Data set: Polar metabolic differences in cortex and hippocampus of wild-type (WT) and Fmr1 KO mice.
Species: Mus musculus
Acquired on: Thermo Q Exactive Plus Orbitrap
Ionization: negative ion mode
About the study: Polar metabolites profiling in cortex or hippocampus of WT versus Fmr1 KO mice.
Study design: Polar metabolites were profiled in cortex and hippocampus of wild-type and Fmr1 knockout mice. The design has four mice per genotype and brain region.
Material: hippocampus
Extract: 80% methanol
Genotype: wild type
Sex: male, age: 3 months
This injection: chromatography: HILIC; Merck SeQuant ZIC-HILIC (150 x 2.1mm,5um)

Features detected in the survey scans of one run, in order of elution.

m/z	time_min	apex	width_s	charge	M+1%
682.118	8.58	3.3e5	13	1	22
558.102	8.58	5.2e4	11	-	-
305.906	8.58	4.1e4	13	-	-
80.964	8.60	3.9e5	18	-	-
483.106	8.60	2.8e5	13	1	30
681.121	8.60	1.7e5	15	-	-
375.002	8.60	1.6e5	14	1	12
75.007	8.60	1.5e5	8	-	-
257.240	8.60	9.2e4	23	-	-
328.128	8.60	8.2e4	4	-	-
228.204	8.60	8.1e4	6	-	-
262.087	8.60	7.7e4	14	-	-
341.109	8.60	7.5e4	21	-	-
123.961	8.62	4.4e5	8	-	-
174.947	8.62	2.5e5	7	-	-
94.037	8.62	1.0e5	7	-	-
647.159	8.62	9.9e4	14	-	-
549.062	8.62	9.6e4	13	-	-
316.035	8.62	7.8e4	3	-	-
145.050	8.65	3.2e5	14	-	-
95.979	8.65	2.0e5	7	-	-
228.099	8.65	1.2e5	20	-	-
304.061	8.65	1.1e5	14	-	-
589.092	8.65	9.7e4	11	-	-
301.966	8.65	5.1e4	30	-	-
557.081	8.67	1.8e5	28	-	-
261.223	8.67	1.7e5	31	-	-
391.033	8.67	1.6e5	20	-	-
124.023	8.67	1.4e5	7	-	-
397.129	8.67	8.6e4	14	-	-
279.233	8.67	7.6e4	4	-	-
306.091	8.67	2.9e5	24	-	-
306.042	8.67	5.0e4	13	-	-
390.036	8.69	7.8e4	7	-	-
295.093	8.69	7.3e4	3	-	-
305.900	8.69	6.7e4	7	-	-
481.101	8.69	5.8e4	14	-	-
453.073	8.70	1.4e5	15	-	-
306.105	8.70	1.0e5	23	-	-
683.079	8.70	9.2e4	14	1	18
264.109	8.70	7.2e4	17	-	-
255.081	8.70	4.8e4	15	-	-
184.960	8.72	2.1e5	11	-	-
147.051	8.72	1.8e5	7	-	-
293.043	8.72	1.8e5	13	-	-
358.058	8.72	1.5e5	8	-	-
339.063	8.72	1.5e5	16	-	-
423.030	8.72	1.0e5	28	-	-
289.069	8.72	9.8e4	10	-	-
614.158	8.74	3.2e5	14	1	26
174.011	8.74	2.7e5	6	-	-
382.100	8.74	1.7e5	24	1	20
143.045	8.74	1.6e5	6	-	-
146.102	8.74	1.3e5	6	-	-
613.160	8.74	1.1e5	14	-	-
251.026	8.74	7.7e4	3	-	-
260.089	8.74	6.4e4	20	-	-
299.056	8.76	3.9e5	12	-	-
254.078	8.76	2.6e5	24	-	-
130.044	8.76	2.1e5	11	-	-
321.037	8.76	1.9e5	16	-	-
76.519	8.76	1.4e5	18	-	-
482.122	8.77	1.9e5	14	1	17
306.053	8.77	1.7e5	21	-	-
551.037	8.77	8.7e4	14	-	-
126.030	8.79	2.6e5	37	-	-
130.055	8.79	2.6e5	7	-	-
521.132	8.79	2.0e5	13	1	38
328.059	8.79	1.9e5	16	-	-
390.081	8.79	1.6e5	17	-	-
309.084	8.79	1.2e5	23	-	-
113.054	8.79	1.0e5	6	-	-
372.055	8.79	7.6e4	8	-	-
305.904	8.79	6.6e4	11	-	-
489.143	8.79	1.8e5	14	-	-
306.116	8.79	4.8e4	4	-	-
146.102	8.81	2.3e5	16	-	-
286.060	8.81	1.9e5	22	-	-
148.052	8.81	1.4e5	7	-	-
533.139	8.81	1.3e5	6	-	-
278.529	8.81	1.1e5	6	-	-
152.010	8.81	1.0e5	7	-	-
330.064	8.82	5.9e4	24	-	-
70.028	8.83	2.3e5	20	-	-
280.035	8.83	7.0e4	3	-	-
397.114	8.84	1.4e5	13	1	11
664.191	8.84	1.2e5	13	1	27
122.984	8.86	3.1e5	17	-	-
357.107	8.86	2.1e5	14	1	14
307.114	8.86	1.5e5	15	-	-
294.052	8.86	1.4e5	11	-	-
72.008	8.86	1.3e5	11	-	-
91.021	8.86	1.3e5	23	-	-
364.130	8.86	7.9e4	4	-	-
475.098	8.86	6.9e4	4	-	-
228.064	8.86	1.1e5	10	-	-
572.163	8.86	8.2e4	11	-	-
349.019	8.86	4.2e4	15	-	-
329.112	8.88	4.2e5	14	1	7
196.022	8.88	3.0e5	24	-	-
432.095	8.88	2.3e5	4	-	-
99.007	8.88	1.1e5	6	-	-
250.093	8.88	8.2e4	13	-	-
532.155	8.89	1.6e5	12	1	18
468.129	8.89	7.7e4	18	-	-
387.045	8.89	4.2e4	17	-	-
96.992	8.90	4.2e5	21	-	-
343.076	8.90	4.0e5	13	-	-
315.081	8.90	3.5e5	13	-	-
113.043	8.90	3.2e5	20	-	-
95.960	8.90	2.0e5	18	-	-
146.104	8.90	1.3e5	6	-	-
267.233	8.90	8.1e4	4	-	-
232.083	8.90	7.7e4	6	-	-
444.068	8.90	7.7e4	8	-	-
354.027	8.90	7.4e4	16	-	-
612.116	8.90	6.9e4	20	-	-
413.081	8.90	6.3e4	14	-	-
168.042	8.93	3.1e5	11	-	-
126.030	8.93	2.4e5	20	-	-
498.044	8.93	1.3e5	21	-	-
343.091	8.93	1.2e5	18	-	-
75.007	8.93	1.2e5	6	-	-
278.529	8.93	1.1e5	4	-	-
595.044	8.93	9.5e4	12	-	-
253.145	8.93	9.1e4	4	-	-
371.071	8.93	3.4e5	15	1	13
478.090	8.93	1.9e5	18	1	17
131.047	8.95	2.1e5	14	-	-
184.960	8.95	1.6e5	11	-	-
247.093	8.95	9.3e4	4	-	-
343.064	8.95	7.8e4	16	-	-
405.044	8.95	7.7e4	17	-	-
344.079	8.95	7.5e4	11	-	-
386.063	8.95	6.6e4	7	-	-
662.149	8.96	2.9e5	14	1	26
337.078	8.96	8.5e4	18	-	-
315.069	8.96	5.7e4	16	-	-
362.999	8.96	4.4e4	16	-	-
329.060	8.98	2.1e5	14	-	-
166.028	8.98	2.1e5	6	-	-
290.968	8.98	1.7e5	24	-	-
536.096	8.98	1.5e5	17	1	44
404.060	8.98	1.4e5	17	-	-
72.008	8.98	1.3e5	10	-	-
148.051	8.98	1.2e5	13	-	-
291.084	8.98	8.8e4	4	-	-
336.999	8.98	8.3e4	17	-	-
357.035	8.98	8.2e4	4	-	-
331.046	8.98	8.1e4	10	-	-
402.081	8.98	7.0e4	4	-	-
576.075	8.98	4.6e4	23	-	-
634.153	9.00	3.2e5	14	1	22
334.126	9.00	2.8e5	14	-	-
335.003	9.00	2.0e5	13	-	-
98.023	9.00	1.9e5	36	-	-
240.112	9.00	1.2e5	4	-	-
267.072	9.00	1.0e5	18	-	-
247.039	9.00	9.5e4	10	-	-
480.183	9.00	7.2e4	16	-	-
435.021	9.00	6.4e4	4	-	-
271.228	9.00	6.2e4	4	-	-
354.073	9.00	5.8e4	7	-	-
301.065	9.00	2.0e5	14	1	8
630.112	9.00	9.5e4	27	-	-
425.983	9.00	5.6e4	6	-	-
131.081	9.02	4.1e5	18	-	-
504.078	9.02	1.8e5	17	-	-
146.053	9.02	1.5e5	6	-	-
231.016	9.02	1.4e5	10	-	-
302.055	9.02	1.2e5	10	-	-
272.054	9.02	7.0e4	21	-	-
348.060	9.02	5.0e4	8	-	-
368.036	9.02	5.0e4	4	-	-
426.052	9.03	1.4e5	23	-	-
623.052	9.03	5.6e4	11	-	-
240.118	9.05	4.5e5	18	-	-
106.040	9.05	3.6e5	6	-	-
174.056	9.05	2.6e5	11	-	-
174.087	9.05	2.3e5	14	-	-
301.053	9.05	1.2e5	17	-	-
145.988	9.05	1.1e5	6	-	-
462.102	9.05	7.4e4	14	-	-
580.047	9.05	7.2e4	20	-	-
472.062	9.05	7.2e4	7	-	-
408.011	9.05	7.1e4	21	-	-
321.985	9.05	6.5e4	11	-	-
581.028	9.05	6.0e4	8	-	-
282.038	9.05	5.3e4	13	-	-
243.062	9.05	5.3e4	4	-	-
317.030	9.05	5.2e4	4	-	-
362.988	9.05	4.5e4	16	-	-
466.002	9.05	5.6e4	18	-	-
505.080	9.05	4.1e4	14	-	-
343.020	9.07	3.2e5	10	-	-
174.060	9.07	2.5e5	8	-	-
161.045	9.07	2.4e5	16	-	-
504.000	9.07	1.6e5	15	-	-
853.052	9.07	1.5e5	11	-	-
322.983	9.07	1.3e5	17	-	-
141.091	9.07	9.9e4	6	-	-
459.032	9.07	9.9e4	10	-	-
290.088	9.07	9.5e4	14	-	-
113.054	9.07	6.0e4	9	-	-
614.978	9.07	5.9e4	11	-	-
530.069	9.07	5.3e4	6	-	-
520.107	9.07	4.8e4	11	-	-
447.058	9.07	4.7e4	4	-	-
236.077	9.07	4.4e4	14	-	-
290.099	9.07	4.4e4	16	-	-
518.070	9.07	4.2e4	4	-	-
250.145	9.07	4.2e4	18	-	-
252.018	9.07	4.1e4	13	-	-
536.139	9.07	6.6e4	17	-	-
254.034	9.07	4.5e4	7	-	-
174.064	9.09	2.2e5	7	-	-
142.050	9.09	1.3e5	11	-	-
148.032	9.09	1.1e5	6	-	-
416.027	9.09	7.6e4	18	-	-
195.050	9.09	6.5e4	11	-	-
363.036	9.09	4.9e4	27	-	-
248.984	9.10	9.9e4	14	-	-
448.004	9.10	9.4e4	17	-	-
401.026	9.12	2.1e5	10	-	-
304.044	9.12	1.5e5	9	-	-
609.085	9.12	1.4e5	31	-	-
580.123	9.12	1.4e5	24	-	-
498.077	9.12	1.3e5	20	-	-
212.962	9.12	1.0e5	11	-	-
448.043	9.12	9.1e4	23	-	-
370.054	9.12	7.0e4	14	-	-
235.170	9.12	6.6e4	8	-	-
270.968	9.12	5.5e4	14	-	-
154.014	9.12	4.6e4	7	-	-
349.026	9.12	4.6e4	14	-	-
574.095	9.12	4.3e4	10	-	-
425.999	9.12	1.0e5	11	-	-
278.034	9.12	8.2e4	18	-	-
287.037	9.12	5.3e4	11	-	-
224.023	9.14	4.0e5	16	-	-
154.011	9.14	3.4e5	16	-	-
503.058	9.14	3.4e5	14	1	17
230.015	9.14	2.4e5	18	-	-
133.026	9.14	2.1e5	16	-	-
447.991	9.14	1.3e5	15	1	24
564.133	9.14	1.2e5	14	-	-
750.058	9.14	1.2e5	11	-	-
173.009	9.14	9.8e4	33	-	-
132.078	9.14	9.7e4	13	-	-
132.038	9.14	9.0e4	9	-	-
917.981	9.14	6.8e4	23	-	-
171.066	9.14	6.5e4	34	-	-
656.042	9.14	5.5e4	13	-	-
553.048	9.14	3.7e5	13	1	19
320.987	9.14	3.3e5	17	-	-
287.050	9.14	2.0e5	12	1	11
684.052	9.14	7.8e4	14	-	-
581.043	9.14	5.3e4	11	-	-
470.047	9.14	5.2e4	13	-	-
186.040	9.16	2.3e5	16	-	-
429.030	9.16	1.8e5	18	1	25
429.058	9.16	1.8e5	20	-	-
91.027	9.16	8.9e4	13	-	-
112.984	9.16	7.7e4	32	-	-
169.985	9.16	7.1e4	11	-	-
306.989	9.16	6.0e4	11	-	-
308.099	9.16	5.9e4	27	-	-
74.992	9.16	5.2e4	13	-	-
125.096	9.16	4.7e4	29	-	-
400.971	9.17	8.1e4	11	-	-
323.045	9.17	5.5e4	21	-	-
268.086	9.17	4.5e4	13	-	-
364.950	9.17	4.0e4	11	-	-
547.084	9.19	3.3e5	11	-	-
205.960	9.19	2.3e5	23	-	-
111.019	9.19	1.2e5	13	-	-
105.018	9.19	7.5e4	6	-	-
113.060	9.19	5.4e4	6	-	-
108.019	9.19	4.4e4	7	-	-
301.033	9.19	4.1e4	9	-	-
449.070	9.19	1.1e5	18	-	-
382.995	9.19	4.4e4	21	-	-
274.104	9.21	2.8e5	20	-	-
230.022	9.21	1.9e5	17	-	-
401.006	9.21	1.5e5	16	1	20
324.945	9.21	1.1e5	15	-	-
90.970	9.21	8.9e4	31	-	-
170.996	9.21	8.0e4	11	-	-
499.061	9.21	6.9e4	21	-	-
261.038	9.21	6.7e4	17	-	-
494.047	9.21	6.0e4	20	-	-
618.085	9.21	5.9e4	21	-	-
534.982	9.21	5.2e4	13	-	-
241.011	9.21	5.1e4	18	-	-
127.075	9.21	4.8e4	26	-	-
478.048	9.21	4.5e4	13	-	-
116.034	9.21	4.4e4	9	-	-
201.016	9.21	4.3e4	9	-	-
280.023	9.22	9.3e4	18	-	-
548.087	9.22	7.3e4	11	1	28
246.968	9.24	3.5e5	15	-	-
121.028	9.24	3.2e5	27	-	-
614.144	9.24	3.1e5	20	1	28
552.994	9.24	2.7e5	10	1	19
345.023	9.24	2.2e5	20	-	-
460.086	9.24	2.1e5	17	-	-
303.035	9.24	1.6e5	15	-	-
210.028	9.24	7.8e4	19	-	-
324.011	9.24	4.9e4	11	-	-
143.959	9.24	4.6e4	10	-	-
154.946	9.24	4.3e4	17	-	-
461.047	9.24	1.2e5	11	-	-
273.026	9.24	6.8e4	10	-	-
99.007	9.26	3.4e5	13	-	-
230.114	9.26	1.2e5	15	1	17
247.049	9.26	1.1e5	14	-	-
628.057	9.26	8.8e4	17	-	-
207.955	9.26	8.3e4	16	-	-
533.067	9.26	7.5e4	15	-	-
466.982	9.26	6.8e4	10	-	-
382.550	9.26	6.0e4	29	-	-
113.023	9.26	5.6e4	24	-	-
481.060	9.26	5.5e4	15	-	-
145.086	9.26	5.0e4	19	-	-
345.042	9.26	5.0e4	16	-	-
228.957	9.26	1.8e5	15	-	-
531.050	9.26	1.3e5	14	-	-
118.021	9.28	4.2e5	11	-	-
280.104	9.28	2.2e5	15	1	13
380.945	9.28	1.6e5	13	1	14
154.086	9.28	6.2e4	30	-	-
621.085	9.28	6.1e4	14	1	27
144.110	9.28	5.6e4	16	-	-
162.957	9.28	5.5e4	17	-	-
563.068	9.28	5.1e4	24	-	-
251.003	9.28	4.6e4	13	-	-
94.028	9.28	4.4e4	17	-	-
344.039	9.29	4.3e5	19	-	-
398.955	9.29	3.3e5	12	1	11
511.037	9.29	8.8e4	11	-	-
303.053	9.31	6.7e4	10	-	-
202.072	9.31	5.8e4	27	-	-
515.056	9.31	8.2e4	16	1	40
103.039	9.33	2.1e5	21	-	-
233.078	9.33	1.0e5	28	1	8
671.076	9.33	1.0e5	10	1	28
317.028	9.33	8.5e4	10	-	-
495.030	9.33	7.5e4	10	-	-
172.957	9.33	6.8e4	20	-	-
242.078	9.33	6.2e4	18	-	-
345.011	9.33	4.5e4	16	-	-
325.014	9.33	4.2e4	6	-	-
476.075	9.35	2.2e5	20	-	-
119.022	9.35	1.2e5	14	-	-
464.048	9.35	9.6e4	7	1	25
77.968	9.35	8.2e4	33	-	-
203.067	9.35	6.6e4	16	-	-
74.992	9.35	6.0e4	14	-	-
171.040	9.38	8.0e4	17	-	-
190.017	9.38	7.6e4	19	-	-
310.010	9.38	6.4e4	7	-	-
331.992	9.38	4.3e4	7	-	-
175.115	9.38	4.3e4	17	-	-
303.013	9.38	5.7e4	10	-	-
369.022	9.38	4.4e4	17	-	-
243.027	9.40	2.5e5	22	1	7
140.005	9.40	6.0e4	6	-	-
379.028	9.41	2.5e5	10	1	16
229.083	9.41	8.3e4	16	1	7
260.089	9.41	8.0e4	24	-	-
258.038	9.43	2.3e5	18	-	-
377.013	9.43	1.2e5	17	1	20
326.934	9.43	9.9e4	6	-	-
228.028	9.43	7.5e4	19	-	-
161.993	9.43	7.0e4	16	-	-
165.018	9.43	6.8e4	27	-	-
308.924	9.43	4.9e4	6	-	-
695.087	9.43	4.3e4	17	1	25
517.038	9.43	2.6e5	13	1	18
248.957	9.43	9.3e4	19	-	-
111.008	9.45	1.6e5	70	-	-
217.989	9.45	8.3e4	14	-	-
169.097	9.45	5.9e4	16	-	-
153.091	9.45	5.9e4	23	-	-
437.034	9.45	4.6e4	12	-	-
123.901	9.45	4.5e4	6	-	-
131.070	9.45	4.4e4	14	-	-
275.125	9.46	3.1e5	18	1	19
421.006	9.46	2.5e5	10	1	18
421.039	9.46	9.8e4	10	1	24
429.021	9.46	6.6e4	10	-	-
231.027	9.46	5.8e4	17	-	-
409.043	9.46	4.6e4	12	-	-
281.031	9.47	4.2e5	13	1	8
259.013	9.47	1.3e5	12	-	-
364.945	9.47	6.4e4	7	-	-
425.038	9.47	6.3e4	10	-	-
439.050	9.47	4.9e4	9	-	-
155.107	9.47	4.3e4	20	-	-
101.023	9.50	4.7e5	17	-	-
